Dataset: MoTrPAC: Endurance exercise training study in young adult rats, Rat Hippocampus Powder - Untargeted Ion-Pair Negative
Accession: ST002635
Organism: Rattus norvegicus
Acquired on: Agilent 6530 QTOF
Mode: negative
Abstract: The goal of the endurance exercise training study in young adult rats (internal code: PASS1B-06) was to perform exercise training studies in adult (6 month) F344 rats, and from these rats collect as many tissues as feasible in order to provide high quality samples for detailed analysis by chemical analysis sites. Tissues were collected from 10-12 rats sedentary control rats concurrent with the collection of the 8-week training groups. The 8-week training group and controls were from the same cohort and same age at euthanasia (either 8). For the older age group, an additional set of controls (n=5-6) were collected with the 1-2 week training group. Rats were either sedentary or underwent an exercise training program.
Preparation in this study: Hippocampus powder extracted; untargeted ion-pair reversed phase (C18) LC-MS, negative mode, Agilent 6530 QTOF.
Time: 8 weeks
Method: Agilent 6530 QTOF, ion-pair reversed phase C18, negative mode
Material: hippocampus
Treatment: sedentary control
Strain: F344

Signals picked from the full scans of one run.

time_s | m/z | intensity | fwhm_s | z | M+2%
806 | 672.046 | 1.2e3 | 16 | - | -
806 | 732.062 | 1.2e3 | 8 | - | -
806 | 624.033 | 1.2e3 | 12 | - | -
806 | 587.016 | 1.1e3 | 6 | - | -
806 | 646.025 | 1.1e3 | 11 | - | -
806 | 598.032 | 1.0e3 | 13 | - | -
806 | 951.065 | 1.0e3 | 31 | - | -
806 | 626.030 | 1.0e3 | 8 | - | -
806 | 630.033 | 9.9e2 | 14 | - | -
806 | 838.053 | 9.5e2 | 15 | - | -
807 | 763.044 | 2.6e3 | 22 | - | -
807 | 793.044 | 2.5e3 | 22 | 1 | -
807 | 821.048 | 2.2e3 | 30 | - | -
807 | 737.050 | 2.2e3 | 8 | - | -
807 | 683.039 | 2.1e3 | 20 | - | -
807 | 825.048 | 2.1e3 | 35 | - | -
807 | 835.050 | 2.0e3 | 12 | - | -
807 | 681.027 | 2.0e3 | 18 | - | -
807 | 807.048 | 1.9e3 | 28 | - | -
807 | 679.037 | 1.9e3 | 37 | - | -
807 | 655.027 | 1.8e3 | 30 | - | -
807 | 903.057 | 1.7e3 | 17 | - | -
807 | 649.030 | 1.7e3 | 25 | - | -
807 | 883.058 | 1.6e3 | 37 | - | -
807 | 458.240 | 1.6e3 | 7 | - | -
807 | 746.042 | 1.5e3 | 9 | - | -
807 | 605.026 | 1.5e3 | 25 | - | -
807 | 913.055 | 1.3e3 | 8 | - | -
807 | 581.030 | 1.3e3 | 16 | - | -
807 | 724.045 | 1.3e3 | 8 | - | -
807 | 688.042 | 1.3e3 | 7 | - | -
807 | 901.051 | 1.2e3 | 26 | - | -
807 | 925.052 | 1.1e3 | 24 | - | -
807 | 902.067 | 1.0e3 | 10 | - | -
807 | 390.000 | 9.7e2 | 41 | - | -
807 | 967.070 | 9.5e2 | 10 | - | -
808 | 747.041 | 2.8e3 | 36 | 1 | -
808 | 701.037 | 2.6e3 | 12 | - | -
808 | 555.353 | 2.5e3 | 6 | - | -
808 | 843.052 | 2.3e3 | 27 | - | -
808 | 823.044 | 2.0e3 | 24 | - | -
808 | 703.035 | 1.9e3 | 11 | - | -
808 | 717.038 | 1.9e3 | 45 | - | -
808 | 831.048 | 1.9e3 | 17 | - | -
808 | 891.054 | 1.7e3 | 13 | - | -
808 | 581.019 | 1.7e3 | 19 | - | -
808 | 685.033 | 1.7e3 | 14 | - | -
808 | 589.030 | 1.5e3 | 11 | - | -
808 | 788.046 | 1.4e3 | 7 | - | -
808 | 579.030 | 1.4e3 | 11 | - | -
808 | 674.034 | 1.4e3 | 9 | - | -
808 | 937.057 | 1.2e3 | 47 | - | -
808 | 597.029 | 1.2e3 | 10 | - | -
808 | 814.046 | 1.2e3 | 6 | - | -
808 | 561.025 | 1.0e3 | 9 | - | -
808 | 571.028 | 1.0e3 | 15 | - | -
808 | 999.056 | 9.9e2 | 14 | - | -
809 | 316.921 | 2.8e3 | 33 | - | -
809 | 641.035 | 2.0e3 | 36 | 1 | 78
809 | 833.051 | 1.9e3 | 27 | - | -
809 | 663.031 | 1.8e3 | 27 | - | -
809 | 897.058 | 1.6e3 | 26 | - | -
809 | 772.057 | 1.5e3 | 8 | - | -
809 | 895.059 | 1.5e3 | 26 | - | -
809 | 583.029 | 1.4e3 | 16 | - | -
809 | 676.040 | 1.3e3 | 11 | - | -
809 | 601.021 | 1.3e3 | 23 | - | -
809 | 943.069 | 1.2e3 | 13 | - | -
809 | 931.054 | 1.2e3 | 27 | - | -
809 | 565.029 | 1.1e3 | 12 | - | -
809 | 965.060 | 1.1e3 | 22 | - | -
809 | 984.999 | 1.0e3 | 16 | - | -
809 | 832.069 | 9.4e2 | 11 | - | -
810 | 723.041 | 2.1e3 | 33 | - | -
810 | 651.027 | 2.0e3 | 32 | - | -
810 | 728.041 | 1.9e3 | 43 | - | -
810 | 863.058 | 1.8e3 | 16 | - | -
810 | 716.050 | 1.7e3 | 35 | - | -
810 | 587.022 | 1.5e3 | 16 | - | -
810 | 720.031 | 1.3e3 | 16 | - | -
810 | 704.048 | 1.3e3 | 15 | - | -
810 | 822.046 | 1.3e3 | 12 | - | -
810 | 636.018 | 1.2e3 | 21 | - | -
810 | 650.028 | 1.2e3 | 11 | - | -
810 | 656.041 | 1.1e3 | 9 | - | -
810 | 547.025 | 9.4e2 | 6 | - | -
810 | 563.021 | 9.4e2 | 10 | - | -
811 | 711.033 | 2.4e3 | 35 | 1 | 94
811 | 765.037 | 2.3e3 | 28 | - | -
811 | 839.050 | 2.1e3 | 21 | - | -
811 | 769.049 | 2.0e3 | 25 | - | -
811 | 657.027 | 1.9e3 | 9 | - | -
811 | 861.050 | 1.9e3 | 30 | - | -
811 | 905.058 | 1.8e3 | 40 | - | -
811 | 623.025 | 1.6e3 | 14 | - | -
811 | 635.026 | 1.6e3 | 31 | - | -
811 | 614.028 | 1.5e3 | 29 | - | -
811 | 718.040 | 1.3e3 | 9 | - | -
811 | 115.920 | 1.1e3 | 10 | - | -
811 | 900.047 | 9.7e2 | 10 | - | -
